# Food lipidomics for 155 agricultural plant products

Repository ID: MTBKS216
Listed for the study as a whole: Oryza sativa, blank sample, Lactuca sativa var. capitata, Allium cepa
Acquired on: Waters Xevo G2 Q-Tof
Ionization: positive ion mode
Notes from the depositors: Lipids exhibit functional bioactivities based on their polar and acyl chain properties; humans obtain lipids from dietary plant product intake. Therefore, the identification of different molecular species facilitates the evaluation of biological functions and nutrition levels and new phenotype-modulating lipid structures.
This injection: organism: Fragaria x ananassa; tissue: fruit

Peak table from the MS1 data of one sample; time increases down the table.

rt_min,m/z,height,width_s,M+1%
1.01,295.206,3.4e2,4,-
1.01,197.006,2.6e2,2,-
1.02,489.364,3.4e2,2,-
1.02,391.289,3.0e2,2,-
1.03,169.133,3.5e2,4,-
1.03,149.929,1.0e3,3,-
1.04,408.063,7.1e2,3,-
1.04,203.104,4.1e2,5,-
1.04,139.048,3.1e2,2,-
1.04,222.121,2.2e2,2,-
1.05,277.179,5.5e2,3,29
1.05,182.981,3.6e2,2,-
1.05,144.980,2.7e2,4,-
1.05,301.216,2.6e2,3,-
1.05,128.109,2.2e2,3,-
1.06,149.025,3.2e2,3,-
1.07,196.999,7.7e2,5,-
1.08,155.979,2.7e2,5,-
1.09,141.958,4.3e2,2,-
1.09,111.094,3.1e2,1,-
1.09,229.977,2.6e2,2,-
1.10,128.104,2.2e2,3,-
1.11,155.976,3.1e2,2,-
1.11,299.216,2.4e2,2,-
1.12,182.981,3.1e2,3,-
1.13,111.093,4.2e2,2,-
1.13,199.171,6.8e2,4,-
1.13,171.146,5.9e2,2,-
1.14,129.101,2.5e2,3,-
1.15,149.931,8.3e2,28,-
1.16,171.149,8.3e2,7,-
1.16,188.956,7.4e2,2,-
1.16,213.187,2.3e2,2,-
1.16,139.052,4.0e2,2,-
1.16,198.160,2.2e2,2,-
1.17,147.929,5.7e2,3,-
1.17,114.091,2.5e2,1,-
1.18,190.954,3.6e2,2,-
1.19,147.930,8.4e2,8,-
1.19,316.319,2.8e2,3,-
1.20,197.006,3.7e2,2,-
1.20,129.103,3.2e2,3,-
1.20,122.068,2.6e2,2,-
1.20,197.001,5.2e2,4,-
1.21,207.158,3.0e2,3,-
1.22,170.125,5.5e2,3,-
1.22,182.984,3.9e2,2,-
1.22,144.987,2.8e2,1,-
1.22,149.931,9.4e2,2,-
1.22,316.322,4.3e2,4,-
1.23,171.145,6.8e2,5,-
1.23,128.108,2.2e2,2,-
1.24,111.091,2.4e2,3,-
1.24,150.023,5.2e2,2,-
1.24,144.983,3.0e2,4,-
1.24,279.174,2.2e2,3,-
1.25,155.114,2.5e2,2,-
1.26,170.129,5.6e2,7,-
1.26,144.977,3.2e2,2,-
1.26,211.104,2.7e2,2,-
1.26,128.105,2.3e2,2,-
1.26,167.039,2.2e2,2,-
1.27,167.029,2.2e2,1,-
1.27,200.199,3.3e2,2,-
1.29,205.090,8.3e2,2,-
1.29,171.149,7.5e2,5,-
1.29,209.081,6.6e2,4,-
1.29,518.334,4.8e2,2,-
1.29,129.102,3.5e2,2,-
1.31,207.158,2.6e2,2,-
1.32,518.320,7.0e2,3,-
1.32,191.073,4.6e2,3,-
1.32,149.930,9.2e2,9,-
1.32,167.034,4.2e2,3,-
1.32,317.286,7.6e2,3,-
1.33,191.069,3.4e2,2,-
1.34,150.025,3.3e2,1,-
1.35,518.338,4.2e2,2,-
1.35,169.131,2.7e2,2,-
1.35,188.959,7.0e2,11,-
1.35,391.291,2.4e2,3,-
1.36,155.971,3.7e2,3,-
1.37,519.317,3.3e2,3,-
1.37,118.084,2.3e2,3,-
1.37,465.196,9.0e2,5,-
1.38,197.002,4.6e2,10,-
1.38,249.074,3.3e2,2,-
1.40,169.133,2.8e2,3,-
1.40,128.103,2.3e2,2,-
1.41,190.956,6.7e2,8,-
1.41,149.935,5.3e2,1,-
1.41,241.219,2.4e2,1,-
1.42,171.153,2.9e2,2,-
1.43,149.025,4.0e2,2,-
1.43,155.974,2.2e2,3,-
1.43,128.108,2.2e2,2,-
1.43,207.147,3.0e2,1,-
1.43,129.103,2.7e2,3,-
1.44,519.334,3.9e2,3,-
1.44,182.984,2.9e2,4,-
1.44,155.969,2.2e2,3,-
1.45,473.346,9.3e2,4,33
1.45,197.003,7.5e2,2,-
1.45,170.128,5.0e2,6,-
1.46,213.182,6.4e2,2,-
1.47,219.176,3.0e2,2,-
1.47,170.131,6.4e2,3,-
1.47,158.154,2.6e2,1,-
1.48,199.164,2.9e2,2,-
1.49,227.196,2.5e2,2,-
1.49,128.110,4.0e2,3,-
1.49,169.132,3.4e2,4,-
1.50,169.129,3.5e2,3,-
1.50,188.954,6.0e2,2,-
1.50,295.220,2.8e2,4,-
1.50,199.170,4.5e2,3,-
1.51,149.927,8.4e2,2,-
1.52,301.211,2.5e2,2,-
1.52,144.982,2.9e2,4,-
1.53,391.280,2.3e2,2,-
1.54,129.103,2.4e2,2,-
1.56,190.952,6.4e2,2,-
1.56,196.999,4.1e2,1,-
1.56,149.028,4.0e2,2,-
1.56,301.214,2.2e2,2,-
1.57,520.351,8.0e2,2,-
1.58,113.069,2.9e2,3,-
1.58,171.149,7.1e2,3,-
1.58,190.958,5.5e2,1,-
1.58,172.951,4.3e2,2,-
1.60,213.178,3.1e2,2,-
1.60,203.179,3.1e2,2,-
1.61,181.084,5.3e2,2,-
1.62,255.230,2.6e2,3,-
1.63,301.214,4.2e2,2,-
1.64,149.023,5.3e2,4,-
1.64,182.985,3.0e2,2,-
1.64,169.134,2.3e2,2,-
1.64,114.089,2.2e2,1,-
1.65,170.125,5.8e2,1,-
1.65,478.297,2.6e2,2,-
1.66,144.981,4.1e2,1,-
1.66,139.118,3.4e2,2,-
1.68,128.109,2.2e2,3,-
1.68,147.930,7.6e2,9,-
1.69,199.171,4.0e2,3,-
1.70,149.930,1.0e3,16,-
1.72,279.150,5.9e2,1,-
1.72,114.096,3.0e2,2,-
1.72,478.286,4.9e2,2,-
1.72,197.002,4.5e2,5,-
1.72,301.221,3.3e2,3,-
1.73,149.023,3.7e2,4,-
1.73,272.256,3.5e2,5,-
1.73,326.373,4.6e2,4,-
1.73,171.148,9.1e2,5,-
1.73,302.303,5.5e2,2,-
1.73,196.996,3.8e2,1,-
1.74,199.166,4.8e2,1,-
1.74,538.338,4.2e2,1,-
1.74,521.363,4.0e2,2,-
1.74,147.925,3.6e2,3,-
1.74,129.103,2.6e2,2,-
1.75,190.957,6.9e2,11,-
1.75,300.283,4.4e2,2,-
1.75,478.292,2.7e2,2,-
1.76,207.160,3.1e2,2,-
1.76,188.955,6.7e2,5,-
1.76,538.350,3.3e2,2,-
1.76,213.183,2.3e2,3,-
1.78,170.126,6.7e2,1,-
1.78,327.339,3.0e2,3,-
1.78,157.094,3.0e2,1,-
1.79,521.327,4.0e2,2,-
1.79,127.112,3.2e2,2,-
1.79,155.113,3.1e2,1,-
1.80,125.107,2.3e2,2,-
1.80,149.021,5.8e2,3,-
1.80,574.369,5.2e2,3,-
1.81,547.362,8.9e2,2,-
1.81,533.365,3.8e2,1,-
1.81,512.415,3.1e2,2,-
1.81,489.314,2.6e2,4,-
1.82,519.341,8.8e2,1,-
1.82,560.347,2.9e2,2,-
1.82,197.003,2.7e2,2,-
1.82,575.369,2.2e2,2,-
1.83,520.345,6.2e2,2,-
1.83,620.410,3.3e2,4,-
1.84,217.105,2.5e2,3,-
1.84,128.109,5.2e2,2,-
1.84,170.133,3.3e2,2,-
1.84,190.951,2.2e2,2,-
1.85,228.231,7.4e2,3,-
1.85,169.133,4.7e2,8,-
1.85,199.167,4.0e2,5,-
1.86,547.364,2.6e2,2,-
1.86,255.230,2.2e2,2,-
1.86,301.213,2.3e2,6,-
1.87,742.466,4.0e2,2,-
